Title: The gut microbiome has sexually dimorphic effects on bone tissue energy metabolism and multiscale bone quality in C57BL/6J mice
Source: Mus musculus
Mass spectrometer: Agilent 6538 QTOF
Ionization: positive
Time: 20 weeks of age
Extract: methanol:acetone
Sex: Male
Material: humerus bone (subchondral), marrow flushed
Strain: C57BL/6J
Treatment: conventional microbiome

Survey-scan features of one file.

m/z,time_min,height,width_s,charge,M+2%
105.951,0.19,3.9e4,40,-,-
100.109,0.19,3.2e4,40,-,-
158.959,0.19,2.0e4,39,-,-
103.952,0.21,8.3e4,40,-,-
103.127,0.21,2.4e4,39,-,-
124.082,0.23,5.9e4,18,-,-
150.123,0.28,1.8e4,40,1,-
123.088,0.32,8.5e4,41,-,-
122.095,0.34,1.5e5,31,-,-
294.932,0.37,1.3e4,37,-,-
521.299,0.89,3.0e4,4,-,-
343.216,0.89,1.4e4,5,-,-
460.262,0.98,9.3e5,7,1,-
625.385,1.00,3.2e6,5,1,7
581.354,1.00,2.4e6,5,1,-
648.459,1.00,2.3e6,5,1,8
560.407,1.00,2.0e6,5,1,6
537.333,1.00,1.6e6,5,1,6
576.401,1.00,1.1e6,7,1,-
493.306,1.00,1.0e6,5,1,-
516.380,1.00,1.0e6,5,1,-
605.438,1.00,8.3e5,5,1,-
415.208,1.00,6.8e5,7,1,-
851.391,1.00,6.5e5,8,1,16
532.379,1.00,5.4e5,7,1,-
472.353,1.00,4.2e5,5,1,-
449.279,1.00,3.4e5,5,1,-
400.334,1.00,2.3e5,5,-,-
119.082,1.00,1.9e5,7,-,-
488.352,1.00,1.6e5,7,-,-
639.395,1.00,1.5e5,5,-,-
632.467,1.00,1.2e5,5,-,-
405.255,1.00,1.1e5,7,-,-
662.473,1.00,1.1e5,4,-,-
588.436,1.00,8.8e4,7,-,-
634.445,1.00,8.1e4,5,-,-
428.328,1.00,7.9e4,7,-,-
544.411,1.00,6.8e4,8,-,-
268.205,1.00,6.5e4,8,-,-
669.410,1.03,2.2e6,7,1,9
620.428,1.03,1.5e6,5,1,8
437.183,1.03,1.4e6,7,1,4
245.133,1.03,9.5e5,7,1,-
713.437,1.03,9.0e5,11,1,9
289.155,1.03,4.8e5,8,-,-
124.082,1.03,3.1e5,7,-,-
676.493,1.03,1.6e5,5,-,-
683.421,1.03,1.4e5,5,-,-
530.303,1.03,1.1e5,14,1,-
136.110,1.03,9.2e4,11,-,-
641.358,1.03,9.2e4,5,-,-
727.449,1.03,7.6e4,8,-,-
664.453,1.05,1.8e6,7,1,8
488.290,1.05,2.1e5,12,1,-
720.515,1.05,1.6e5,5,-,-
685.386,1.05,1.0e5,7,-,-
122.095,1.07,3.6e5,11,-,-
453.164,1.07,7.3e4,15,-,-
102.127,1.09,3.4e5,14,-,-
312.230,1.09,2.0e5,12,-,-
722.495,1.09,7.6e4,8,-,-
750.525,1.09,7.5e4,8,1,-
764.539,1.09,6.4e4,8,1,-
313.239,1.09,3.4e4,7,-,-
736.510,1.12,1.3e6,10,1,10
708.476,1.12,9.4e5,11,1,10
729.410,1.12,8.5e4,10,-,-
176.025,1.12,2.4e4,11,-,-
518.389,1.14,2.8e4,5,-,-
214.136,1.14,2.4e4,8,-,-
766.521,1.18,3.7e4,12,-,-
574.424,1.18,3.5e4,10,-,-
232.149,1.18,2.3e4,22,-,-
462.272,1.18,1.8e4,8,-,-
752.509,1.21,3.4e5,16,1,12
794.551,1.21,6.4e4,19,1,-
780.536,1.23,8.1e5,12,1,11
773.431,1.23,3.6e4,14,-,-
377.227,1.23,2.4e4,8,-,-
578.406,1.25,1.9e4,10,-,-
604.429,1.28,1.7e6,10,1,8
618.446,1.28,6.2e4,11,1,-
356.256,1.30,8.6e4,16,1,-
500.290,1.30,2.0e4,12,-,-
662.473,1.32,1.0e5,10,1,-
267.056,1.32,7.6e4,16,-,-
393.219,1.32,6.4e4,19,-,-
838.573,1.32,5.3e4,11,1,-
444.272,1.32,2.2e4,14,-,-
634.445,1.32,2.0e4,11,-,-
528.262,1.32,2.0e4,5,-,-
134.113,1.32,2.0e4,19,-,-
400.250,1.32,1.8e4,14,-,-
648.459,1.34,2.3e6,10,1,8
192.155,1.34,2.9e5,25,1,-
174.143,1.34,1.4e5,25,-,-
627.387,1.34,3.1e4,8,-,-
137.041,1.34,2.5e4,15,-,-
235.115,1.34,1.8e4,7,-,-
824.562,1.37,5.2e5,11,1,13
342.205,1.37,2.7e4,12,-,-
156.135,1.37,2.6e4,22,-,-
817.457,1.37,1.9e4,5,-,-
706.497,1.39,8.5e4,12,1,-
321.123,1.39,6.0e4,20,-,-
265.076,1.39,3.5e4,20,-,-
342.244,1.39,2.2e4,10,-,-
692.488,1.41,1.6e6,12,1,10
683.421,1.41,3.7e4,11,-,-
275.107,1.41,3.6e4,18,-,-
720.515,1.41,2.5e4,11,-,-
488.298,1.41,2.0e4,12,-,-
669.410,1.43,7.2e5,11,1,9
685.386,1.43,6.0e4,11,1,-
192.020,1.43,5.2e4,19,-,-
666.462,1.43,4.6e4,11,-,-
533.101,1.43,2.7e4,19,-,-
678.466,1.43,2.7e4,8,-,-
671.292,1.43,2.0e4,16,-,-
386.230,1.43,2.0e4,18,-,-
333.182,1.46,3.8e4,12,-,-
287.053,1.46,2.2e4,10,-,-
319.132,1.48,5.7e4,25,-,-
882.602,1.48,1.7e4,14,-,-
289.036,1.50,9.6e4,23,1,-
204.118,1.50,8.1e4,15,-,-
418.076,1.50,3.3e4,15,-,-
440.060,1.50,2.8e4,18,-,-
319.163,1.50,2.4e4,16,-,-
325.030,1.50,1.9e4,11,-,-
764.539,1.50,1.4e4,8,-,-
868.586,1.52,1.1e5,22,1,16
257.097,1.52,8.0e4,41,-,-
174.010,1.52,7.1e4,23,-,-
727.449,1.52,5.4e4,12,1,-
363.155,1.52,4.3e4,38,-,-
722.495,1.52,3.0e4,15,-,-
555.085,1.52,2.2e4,18,-,-
739.523,1.52,1.8e4,15,-,-
713.437,1.55,9.2e5,11,1,10
708.476,1.55,4.3e5,14,1,10
729.410,1.55,5.1e4,15,1,-
195.117,1.55,1.8e4,15,-,-
840.558,1.57,6.8e4,29,1,14
160.127,1.57,3.2e4,19,-,-
102.088,1.59,1.6e4,33,-,-
841.556,1.62,3.1e4,37,1,-
243.117,1.62,1.6e4,20,-,-
173.076,1.66,3.9e4,23,-,-
773.431,1.66,2.8e4,23,1,-
766.521,1.66,2.5e4,18,1,-
391.188,1.66,1.6e4,16,-,-
771.478,1.68,6.5e4,14,1,-
757.458,1.71,9.0e5,14,1,11
752.509,1.71,3.0e5,16,1,11
104.104,1.71,1.7e5,18,1,-
245.133,1.77,1.6e4,50,-,-
279.078,1.80,1.5e4,42,-,-
217.097,1.82,1.0e6,20,1,1
884.586,1.82,2.5e4,22,1,-
435.215,1.84,1.9e4,16,-,-
810.551,1.84,1.5e4,15,-,-
815.500,1.87,6.2e4,14,1,16
796.533,1.89,1.3e5,41,1,-
801.487,1.91,7.7e5,12,1,11
175.016,1.91,5.3e4,19,-,-
243.111,1.91,1.9e4,12,-,-
197.001,1.93,3.6e5,23,1,-
243.079,1.93,9.1e4,11,1,-
825.561,1.93,6.6e4,14,-,-
175.021,1.93,6.3e4,15,-,-
239.142,1.93,5.7e4,14,-,-
284.203,1.93,5.5e4,14,-,-
327.052,1.93,3.8e4,10,-,-
631.112,1.93,2.0e4,11,-,-
371.011,1.93,1.9e4,20,-,-
265.065,1.93,1.7e4,29,-,-
392.999,1.93,1.5e4,15,-,-
123.054,1.96,2.9e5,11,1,-
203.011,1.96,4.7e4,37,-,-
912.613,1.96,2.1e4,30,1,-
399.006,1.96,1.5e4,12,-,-
407.182,1.98,4.2e4,22,1,-
429.163,1.98,2.1e4,25,-,-
218.982,2.00,7.0e4,35,-,-
479.241,2.00,1.4e4,16,-,-
859.529,2.05,5.6e4,12,1,15
124.086,2.07,6.4e5,89,1,-
845.516,2.07,5.7e5,12,1,13
434.250,2.07,7.0e4,10,2,-
110.031,2.07,6.6e4,15,-,-
136.013,2.07,2.5e4,18,-,-
261.128,2.09,3.0e6,19,1,2
153.039,2.09,1.5e5,15,-,-
328.230,2.14,4.1e4,18,-,-
137.041,2.14,2.8e4,26,-,-
283.172,2.14,1.7e4,18,-,-
301.122,2.16,1.9e4,27,-,-
307.156,2.18,4.3e4,18,-,-
473.193,2.21,3.4e4,20,1,-
